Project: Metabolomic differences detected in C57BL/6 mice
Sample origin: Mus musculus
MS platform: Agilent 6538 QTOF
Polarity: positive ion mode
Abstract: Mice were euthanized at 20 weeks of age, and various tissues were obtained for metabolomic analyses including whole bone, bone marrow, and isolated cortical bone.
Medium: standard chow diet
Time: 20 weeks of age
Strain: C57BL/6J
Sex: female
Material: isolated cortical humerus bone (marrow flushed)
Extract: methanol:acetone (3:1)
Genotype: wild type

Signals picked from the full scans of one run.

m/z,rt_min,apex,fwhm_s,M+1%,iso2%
109.099,18.99,1.6e3,29,-,-
214.915,19.01,3.8e3,131,-,-
130.998,19.05,2.7e3,95,-,-
201.883,19.05,2.2e3,125,-,-
226.948,19.05,2.0e3,19,-,-
425.210,19.08,1.3e3,56,-,-
305.239,19.08,1.2e3,12,-,-
152.901,19.12,4.9e3,133,-,-
224.909,19.12,1.3e3,68,-,-
132.899,19.15,3.3e3,170,-,-
142.974,19.15,3.3e3,86,-,-
208.911,19.15,2.2e3,10,-,-
110.067,19.15,1.7e3,7,-,-
112.046,19.15,1.2e3,18,-,-
147.953,19.15,1.2e3,16,-,-
111.943,19.17,1.9e3,8,-,-
125.984,19.17,1.9e3,80,-,-
156.887,19.19,2.2e3,52,-,-
150.933,19.19,1.7e3,10,-,-
124.963,19.21,6.2e3,210,-,-
217.857,19.21,1.2e3,14,-,-
204.884,19.24,1.3e3,8,-,-
246.857,19.26,3.0e3,104,-,-
297.164,19.26,2.0e3,40,-,-
196.962,19.26,1.4e3,18,-,-
128.069,19.26,1.2e3,41,-,-
160.982,19.28,2.4e3,19,-,-
240.953,19.28,1.6e3,27,-,-
116.973,19.30,5.4e3,151,-,-
277.210,19.30,1.5e3,23,-,-
369.345,19.30,1.2e3,56,-,-
110.941,19.33,6.0e3,158,-,-
175.915,19.33,4.7e3,131,-,-
172.856,19.33,2.4e3,60,-,-
220.932,19.33,2.4e3,20,-,-
130.998,19.33,2.4e3,7,-,-
111.940,19.33,2.3e3,15,-,-
208.906,19.33,2.2e3,89,-,-
202.868,19.33,1.3e3,12,-,-
305.154,19.33,1.2e3,10,-,-
164.992,19.35,2.9e3,168,-,-
204.889,19.35,1.6e3,15,-,-
133.008,19.35,1.6e3,14,-,-
266.954,19.35,1.4e3,8,-,-
138.097,19.37,1.9e3,10,-,-
110.056,19.37,1.7e3,18,-,-
191.933,19.40,1.8e3,10,-,-
198.905,19.40,1.2e3,8,-,-
134.093,19.42,1.1e3,25,-,-
193.923,19.44,4.2e3,19,-,-
217.097,19.44,4.1e3,30,-,-
217.103,19.46,4.5e3,64,-,-
158.972,19.49,2.8e3,20,-,-
193.928,19.51,3.9e3,14,-,-
195.909,19.51,2.8e3,18,-,-
159.965,19.53,1.2e3,20,-,-
133.008,19.58,1.4e3,12,-,-
305.239,19.58,1.4e3,46,-,-
150.123,19.58,1.2e3,29,-,-
133.924,19.62,4.2e3,169,-,-
102.937,19.62,3.5e3,155,-,-
316.794,19.62,1.5e3,67,-,-
294.896,19.62,1.5e3,8,-,-
218.910,19.62,1.2e3,11,-,-
206.020,19.62,1.2e3,41,-,-
215.119,19.65,1.5e3,27,-,-
161.981,19.65,1.2e3,10,-,-
134.891,19.67,4.6e3,23,-,-
110.067,19.67,1.5e3,29,-,-
280.888,19.69,1.1e3,7,-,-
114.955,19.71,5.2e3,165,-,-
267.113,19.71,1.3e3,50,-,-
256.261,19.71,1.2e3,12,-,-
174.947,19.74,1.4e3,11,-,-
161.977,19.76,1.8e3,10,-,-
204.884,19.76,1.6e3,26,-,-
111.940,19.78,2.5e3,20,-,-
178.024,19.78,1.6e3,35,-,-
236.851,19.78,1.3e3,29,-,-
121.968,19.85,2.5e3,23,-,-
138.097,19.85,1.8e3,16,-,-
245.095,19.85,1.5e3,50,-,-
162.903,19.85,1.2e3,19,-,-
210.906,19.85,1.2e3,7,-,-
158.972,19.87,2.9e3,63,-,-
239.234,19.87,1.9e3,53,-,-
381.291,19.87,1.7e3,65,-,-
196.962,19.87,1.2e3,50,-,-
128.948,19.89,3.8e3,151,-,-
1521.953,19.89,1.5e3,236,-,-
240.953,19.92,1.8e3,23,-,-
183.971,19.92,1.1e3,22,-,-
105.008,19.92,1.1e3,8,-,-
193.923,19.96,4.1e3,34,-,-
150.933,19.99,2.3e3,8,-,-
143.995,19.99,1.4e3,26,-,-
174.947,20.03,1.5e3,34,-,-
269.129,20.03,1.3e3,33,-,-
1244.963,20.03,1.2e3,8,-,-
138.101,20.05,1.4e3,11,-,-
